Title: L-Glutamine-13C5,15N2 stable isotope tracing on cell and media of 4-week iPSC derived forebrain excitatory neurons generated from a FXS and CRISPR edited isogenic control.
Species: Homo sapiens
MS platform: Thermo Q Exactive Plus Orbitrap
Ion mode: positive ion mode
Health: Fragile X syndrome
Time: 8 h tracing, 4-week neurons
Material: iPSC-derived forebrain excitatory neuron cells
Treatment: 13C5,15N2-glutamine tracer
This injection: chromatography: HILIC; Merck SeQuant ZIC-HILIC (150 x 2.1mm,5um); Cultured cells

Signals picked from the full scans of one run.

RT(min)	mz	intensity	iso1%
1.01	236.073	5.4e4	-
1.01	180.138	5.2e4	-
1.01	212.128	4.2e4	-
1.01	340.393	3.9e4	-
1.04	876.799	4.5e4	-
1.04	83.050	4.2e4	-
1.04	326.280	3.9e4	-
1.06	174.149	6.1e4	-
1.06	225.196	4.8e4	-
1.06	209.165	4.6e4	-
1.06	194.154	3.6e4	-
1.08	261.110	4.9e4	-
1.11	286.310	4.9e4	-
1.11	105.111	3.5e4	-
1.13	144.113	6.1e4	-
1.13	96.064	6.0e4	-
1.13	258.243	4.3e4	-
1.13	235.180	4.2e4	-
1.13	105.034	4.1e4	-
1.13	286.238	3.8e4	-
1.16	74.061	1.0e6	-
1.16	302.196	5.5e4	-
1.16	189.123	5.4e4	-
1.16	191.129	4.5e4	-
1.16	194.129	4.3e4	-
1.16	192.113	4.1e4	-
1.16	106.065	4.0e4	-
1.16	290.269	3.6e4	-
1.18	210.197	6.6e4	-
1.18	209.129	4.7e4	-
1.18	160.087	4.5e4	-
1.18	104.037	4.4e4	-
1.18	137.059	4.2e4	-
1.18	192.124	3.5e4	-
1.20	199.217	1.9e5	-
1.20	306.072	4.5e4	-
1.20	146.071	3.9e4	-
1.20	125.038	3.8e4	-
1.20	253.191	3.5e4	-
1.23	214.099	4.4e4	-
1.23	280.162	4.0e4	-
1.25	180.113	1.1e5	-
1.25	219.124	4.9e4	-
1.25	111.044	4.0e4	-
1.25	110.080	4.0e4	-
1.28	105.074	4.7e4	-
1.28	208.119	3.7e4	-
1.28	166.061	3.3e4	-
1.30	194.092	5.3e4	-
1.32	209.154	3.7e4	-
1.35	113.071	9.8e5	-
1.35	84.056	2.3e5	-
1.35	182.190	1.3e5	-
1.35	143.118	1.2e5	-
1.35	150.077	9.0e4	-
1.35	93.045	4.3e4	-
1.35	222.098	4.1e4	-
1.35	206.154	3.9e4	-
1.37	99.056	7.5e5	7
1.37	149.082	4.7e5	8
1.37	150.103	2.9e5	-
1.37	179.093	2.9e5	-
1.37	112.051	2.6e5	-
1.37	164.093	2.4e5	-
1.37	134.071	2.4e5	-
1.37	168.113	1.7e5	-
1.37	207.124	1.0e5	-
1.37	192.102	6.1e4	-
1.37	132.115	5.9e4	-
1.37	147.078	5.2e4	-
1.37	83.050	5.0e4	-
1.37	286.310	4.8e4	-
1.37	174.077	4.8e4	-
1.37	91.051	4.2e4	-
1.37	192.113	4.1e4	-
1.37	156.991	4.1e4	-
1.37	178.072	4.1e4	-
1.37	332.279	3.5e4	-
1.40	339.312	1.7e5	-
1.40	193.109	1.6e5	-
1.40	150.066	1.2e5	-
1.40	173.082	8.9e4	-
1.40	214.108	7.0e4	-
1.40	154.061	6.8e4	-
1.40	137.090	6.4e4	-
1.40	138.086	4.8e4	-
1.42	135.067	1.6e5	-
1.42	126.078	4.8e4	-
1.42	214.217	4.7e4	-
1.42	154.072	4.5e4	-
1.42	164.101	4.2e4	-
1.44	200.093	5.2e4	-
1.44	201.113	4.8e4	-
1.44	191.129	4.4e4	-
1.44	238.180	4.0e4	-
1.44	200.165	3.7e4	-
1.47	203.093	5.5e4	-
1.47	208.170	5.2e4	-
1.47	252.025	4.1e4	-
1.49	137.082	5.9e5	-
1.49	121.076	1.5e5	-
1.49	126.086	4.2e4	-
1.49	186.149	3.8e4	-
1.49	166.109	3.7e4	-
1.52	111.092	8.7e5	-
1.52	85.040	1.5e5	-
1.52	130.106	7.2e4	-
1.52	183.088	6.2e4	-
1.52	234.135	5.2e4	-
1.52	170.129	5.1e4	-
1.52	124.112	4.2e4	-
1.52	123.117	3.8e4	-
1.54	165.077	1.6e5	-
1.54	177.077	1.0e5	-
1.54	223.169	5.1e4	-
1.54	400.887	4.4e4	-
1.54	221.103	4.4e4	-
1.56	180.088	5.2e4	-
1.56	340.393	4.2e4	-
1.56	234.149	4.1e4	-
1.56	197.092	3.8e4	-
1.59	233.078	4.4e4	-
1.59	169.072	4.1e4	-
1.59	133.101	4.1e4	-
1.59	129.074	3.8e4	-
1.59	221.074	3.6e4	-
1.63	81.070	4.2e4	-
1.63	205.086	4.0e4	-
1.66	114.092	9.9e5	-
1.66	100.051	3.4e5	-
1.66	211.181	2.4e5	-
1.66	152.093	5.7e4	-
1.66	164.118	5.2e4	-
1.66	257.150	4.9e4	-
1.66	160.901	4.9e4	-
1.66	214.099	4.3e4	-
1.66	111.044	3.9e4	-
1.66	265.155	3.5e4	-
1.68	165.114	1.7e5	-
1.68	178.109	1.4e5	-
1.68	178.086	7.0e4	-
1.68	229.119	5.6e4	-
1.68	91.051	5.5e4	-
1.68	151.062	5.0e4	-
1.68	208.133	3.5e4	-
1.71	114.075	5.7e4	-
1.71	159.100	4.8e4	-
1.71	137.059	4.5e4	-
1.71	105.034	4.3e4	-
1.71	201.123	4.1e4	-
1.71	225.196	3.7e4	-
1.73	99.067	1.7e5	-
1.73	190.098	4.6e4	-
1.73	245.150	4.5e4	-
1.73	103.131	4.4e4	-
1.73	126.086	4.3e4	-
1.73	302.196	4.3e4	-
1.75	102.067	2.0e5	-
1.75	74.072	9.1e4	-
1.75	218.104	7.0e4	-
1.75	269.211	5.7e4	-
1.75	149.096	5.0e4	-
1.75	200.093	5.0e4	-
1.75	136.112	4.9e4	-
1.75	106.066	4.8e4	-
1.75	182.118	4.4e4	-
1.75	133.063	4.2e4	-
1.75	173.137	3.4e4	-
1.75	88.079	3.4e4	-
1.75	222.098	3.3e4	-
1.78	185.201	1.2e5	-
1.78	171.076	4.7e4	-
1.78	97.065	3.5e4	-
1.80	101.071	7.3e5	-
1.80	86.072	5.3e4	-
1.80	133.064	4.2e4	-
1.80	112.059	4.2e4	-
1.80	326.280	4.1e4	-
1.80	160.116	4.0e4	-
1.83	87.056	2.6e5	-
1.83	71.061	8.8e4	-
1.83	154.123	6.8e4	-
1.83	211.108	4.2e4	-
1.85	191.093	1.5e5	-
1.85	101.035	1.4e5	-
1.85	155.093	1.3e5	-
1.85	178.098	1.2e5	-
1.85	175.119	6.7e4	-
1.85	208.119	4.8e4	-
1.85	140.038	4.1e4	-
1.87	126.078	6.7e4	-
1.87	140.093	6.0e4	-
1.90	131.082	1.7e5	-
1.90	117.147	1.6e5	-
1.90	111.067	1.0e5	-
1.90	88.051	5.7e4	-
1.90	203.093	4.7e4	-
1.92	99.056	7.8e5	-
1.92	145.097	4.8e5	-
1.92	702.214	3.1e5	-
1.92	776.233	3.0e5	73
1.92	703.214	2.2e5	-
1.92	851.252	1.8e5	72
1.92	850.251	1.7e5	-
1.92	704.213	1.6e5	53
1.92	144.077	1.0e5	-
1.92	192.088	7.0e4	-
1.92	194.104	6.4e4	-
1.95	129.102	9.9e5	-
1.95	140.082	9.1e5	8
1.95	115.087	8.4e5	-
1.95	136.087	8.4e5	-
1.95	125.071	7.9e5	-
1.95	137.082	6.9e5	-
1.95	125.082	6.8e5	-
1.95	109.076	6.8e5	-
1.95	85.077	6.0e5	-
1.95	163.098	5.0e5	-
1.95	152.082	4.4e5	-
1.95	154.098	4.3e5	-
1.95	148.087	3.7e5	-
1.95	87.092	3.6e5	-
1.95	628.195	3.6e5	64
1.95	138.103	3.6e5	-
1.95	99.092	3.5e5	-
1.95	175.098	3.4e5	-
1.95	126.103	3.3e5	-
1.95	166.098	3.1e5	-
1.95	128.082	3.1e5	-
1.95	371.101	2.9e5	25
1.95	554.176	2.8e5	42
1.95	108.056	2.3e5	-
1.95	177.113	2.1e5	-
1.95	153.077	1.9e5	-
1.95	142.098	1.6e5	-
1.95	162.103	1.6e5	-
1.95	101.108	1.6e5	-
1.95	924.270	1.4e5	88
1.95	170.093	1.3e5	-
1.95	445.120	1.3e5	-
1.95	184.108	1.1e5	-
1.95	146.118	1.0e5	-
1.95	100.087	9.1e4	-
1.95	197.103	6.9e4	-
1.95	168.946	6.4e4	-
1.95	119.090	6.0e4	-
1.95	152.118	5.9e4	-
1.95	355.070	5.9e4	-
1.95	192.138	5.7e4	-
1.95	187.144	5.7e4	-
1.95	146.060	5.2e4	-
1.95	200.093	5.1e4	-
1.95	164.118	4.6e4	-
1.97	138.066	4.4e5	-
1.97	610.185	2.4e5	-
1.97	463.131	1.2e5	-
1.97	297.083	1.2e5	-
1.97	474.233	9.6e4	-
1.97	409.179	9.3e4	-
1.99	536.166	2.6e5	49
1.99	223.064	1.8e5	-
1.99	466.176	1.7e5	-
1.99	684.203	1.4e5	60
1.99	117.066	1.1e5	-
1.99	449.149	1.0e5	-
1.99	215.139	5.2e4	-
1.99	178.072	5.0e4	-
2.02	113.060	5.8e5	-
2.02	416.228	4.1e5	22
2.02	318.191	1.5e5	-
2.04	430.203	4.8e5	26
2.04	611.185	1.8e5	53
2.04	421.317	1.6e5	-
2.06	121.065	9.8e5	-
2.06	413.176	4.5e5	33
2.06	508.180	4.3e5	28
2.06	281.102	3.7e5	-
2.06	369.169	3.3e5	22
2.06	425.136	2.2e5	-
2.06	445.233	2.2e5	-
2.06	409.162	2.0e5	-
2.06	412.180	1.4e5	-
2.06	458.234	1.3e5	-
2.06	536.212	1.3e5	-
2.06	507.184	1.1e5	-
2.06	205.109	1.0e5	-
2.06	449.348	1.0e5	-
2.06	162.091	1.0e5	-
2.06	236.165	9.9e4	-
2.06	84.064	8.5e4	-
2.06	87.045	7.6e4	-
2.06	111.044	7.4e4	-
2.06	311.186	6.9e4	-
2.06	297.242	5.4e4	-
2.09	118.065	5.8e5	-
2.09	316.212	5.4e5	-
2.09	474.249	1.7e5	-
2.09	147.065	1.7e5	-
2.09	181.122	1.3e5	-
2.09	411.096	1.3e5	-
2.09	460.270	1.3e5	-
2.09	129.055	1.2e5	-
2.09	418.186	1.1e5	-
2.09	225.149	1.0e5	-
2.09	302.196	9.7e4	-
2.09	486.285	9.3e4	-
2.09	491.154	8.7e4	-
2.09	83.050	7.0e4	-
2.09	686.202	6.3e4	-
2.11	109.102	2.7e5	-
2.11	492.125	2.6e5	-
2.11	91.782	2.0e5	-
2.11	446.218	1.8e5	-
2.11	195.138	1.6e5	-
2.11	96.056	1.6e5	-
2.11	183.078	1.5e5	-
2.11	243.183	1.5e5	-
2.11	247.154	1.3e5	-
2.11	332.207	1.1e5	-
2.11	119.049	1.1e5	-
2.11	269.138	1.0e5	-
2.11	241.144	9.1e4	-
2.11	153.114	6.6e4	-
2.11	140.107	6.1e4	-
2.14	448.233	4.1e5	30
2.14	255.159	3.8e5	-
2.14	284.207	3.2e5	-
2.14	405.088	3.0e5	-
2.14	265.047	2.6e5	-
2.14	401.159	2.1e5	-
2.14	272.186	1.6e5	-
2.14	274.165	1.5e5	-
2.14	211.133	1.4e5	-
2.14	111.081	1.4e5	-
2.14	125.096	1.2e5	-
2.14	123.117	1.2e5	-
2.14	446.237	8.6e4	-
2.14	550.628	7.3e4	-
2.16	240.181	9.7e5	-
2.16	228.196	2.1e5	-
2.16	192.102	2.1e5	-
2.16	430.301	2.1e5	-
2.16	223.154	1.9e5	-
2.16	135.081	6.9e4	-
2.16	139.112	6.5e4	-
2.18	420.202	4.2e5	30
2.18	386.275	2.8e5	-
2.18	217.064	2.2e5	-
2.18	141.077	1.3e5	-
2.18	425.157	1.3e5	-
2.18	151.112	1.3e5	-
2.18	212.090	1.1e5	-
2.18	123.075	9.9e4	-
2.18	260.149	9.7e4	-
2.18	120.066	9.2e4	-
2.21	403.175	5.0e5	30
2.21	91.055	3.8e5	-
2.21	97.065	3.0e5	-
2.21	87.027	2.7e5	-
2.21	161.040	2.3e5	-
2.21	91.052	2.2e5	-
2.21	198.053	2.0e5	-
2.21	83.776	1.9e5	-
2.21	115.051	1.8e5	-
2.21	155.107	1.7e5	-
2.21	167.107	1.3e5	-
2.21	107.086	1.2e5	-
2.21	336.202	1.0e5	-
2.21	99.045	9.4e4	-
2.23	189.069	9.5e5	-
2.23	438.169	8.4e5	20
2.23	161.042	6.6e5	-
2.23	91.054	6.5e5	-
2.23	137.082	5.3e5	-
2.23	123.081	4.9e5	-
2.23	505.211	3.1e5	-
2.23	177.068	3.0e5	-
2.23	713.168	2.8e5	32
2.23	416.285	2.7e5	-
2.23	434.211	2.1e5	-
2.23	214.144	2.0e5	-
2.23	260.072	1.9e5	-
2.23	95.086	1.8e5	-
2.23	121.101	1.5e5	-
2.23	290.160	1.4e5	-
2.23	169.086	1.4e5	-
2.23	137.096	1.4e5	-
2.23	445.185	1.3e5	-
2.23	466.201	1.3e5	-
2.23	395.044	1.2e5	-
2.23	141.091	1.2e5	-
2.23	222.122	8.7e4	-
2.23	171.153	7.7e4	-
2.23	185.129	7.6e4	-
2.25	372.259	5.8e5	-
2.25	366.148	3.3e5	-
2.25	422.174	2.5e5	-
2.25	227.128	1.4e5	-
2.25	446.296	1.2e5	-
2.25	101.060	1.2e5	-
